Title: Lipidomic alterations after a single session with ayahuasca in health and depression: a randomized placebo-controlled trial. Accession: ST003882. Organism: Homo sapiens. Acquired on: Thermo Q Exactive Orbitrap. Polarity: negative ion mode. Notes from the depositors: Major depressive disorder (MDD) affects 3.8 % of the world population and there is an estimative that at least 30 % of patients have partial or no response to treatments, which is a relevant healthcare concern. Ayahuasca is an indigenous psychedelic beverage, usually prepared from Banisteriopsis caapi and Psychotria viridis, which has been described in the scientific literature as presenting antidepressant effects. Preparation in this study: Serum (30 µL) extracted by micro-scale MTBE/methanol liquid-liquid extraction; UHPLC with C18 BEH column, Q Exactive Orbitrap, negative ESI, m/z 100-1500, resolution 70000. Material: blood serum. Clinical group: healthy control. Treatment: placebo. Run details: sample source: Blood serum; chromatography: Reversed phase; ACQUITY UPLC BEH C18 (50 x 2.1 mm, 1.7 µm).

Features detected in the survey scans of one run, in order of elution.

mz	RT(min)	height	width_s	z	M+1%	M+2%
117.056	6.03	7.1e4	13	-	-	-
216.917	6.04	1.5e5	23	-	-	-
140.973	6.04	1.3e5	20	-	-	-
227.129	6.04	1.0e5	62	-	-	-
145.087	6.04	9.3e4	37	-	-	-
225.113	6.04	8.6e4	66	-	-	-
318.037	6.04	8.3e4	31	-	-	-
256.958	6.04	8.0e4	6	-	-	-
140.986	6.04	7.9e4	15	-	-	-
118.041	6.05	8.4e4	33	-	-	-
146.918	6.06	7.9e4	58	-	-	-
219.999	6.06	7.5e4	18	-	-	-
234.929	6.06	7.4e4	32	-	-	-
261.134	6.06	7.3e4	8	-	-	-
125.900	6.08	9.7e4	13	-	-	-
412.950	6.08	7.8e4	41	-	-	-
396.146	6.08	7.7e4	12	-	-	-
356.977	6.09	1.2e5	60	-	-	-
178.095	6.09	8.4e4	28	-	-	-
213.015	6.10	8.1e4	7	-	-	-
147.014	6.11	8.0e4	100	-	-	-
217.014	6.12	2.8e5	7	-	-	-
465.335	6.12	1.1e5	14	-	-	-
480.309	6.14	1.1e5	8	-	-	-
157.036	6.14	7.2e4	7	-	-	-
298.156	6.14	7.1e4	8	-	-	-
494.828	6.15	8.2e4	14	-	-	-
131.061	6.15	8.0e4	17	-	-	-
619.300	6.16	8.6e4	12	-	-	-
304.964	6.17	1.0e5	43	-	-	-
300.081	6.18	9.5e4	94	-	-	-
428.915	6.18	9.2e4	20	-	-	-
231.943	6.18	7.1e4	6	-	-	-
221.182	6.20	7.9e4	12	-	-	-
141.011	6.21	2.4e5	12	-	-	-
111.020	6.21	7.6e4	4	-	-	-
508.357	6.21	7.0e4	11	-	-	-
259.119	6.22	1.0e5	15	-	-	-
469.312	6.22	7.8e4	7	-	-	-
141.022	6.23	2.4e5	20	-	-	-
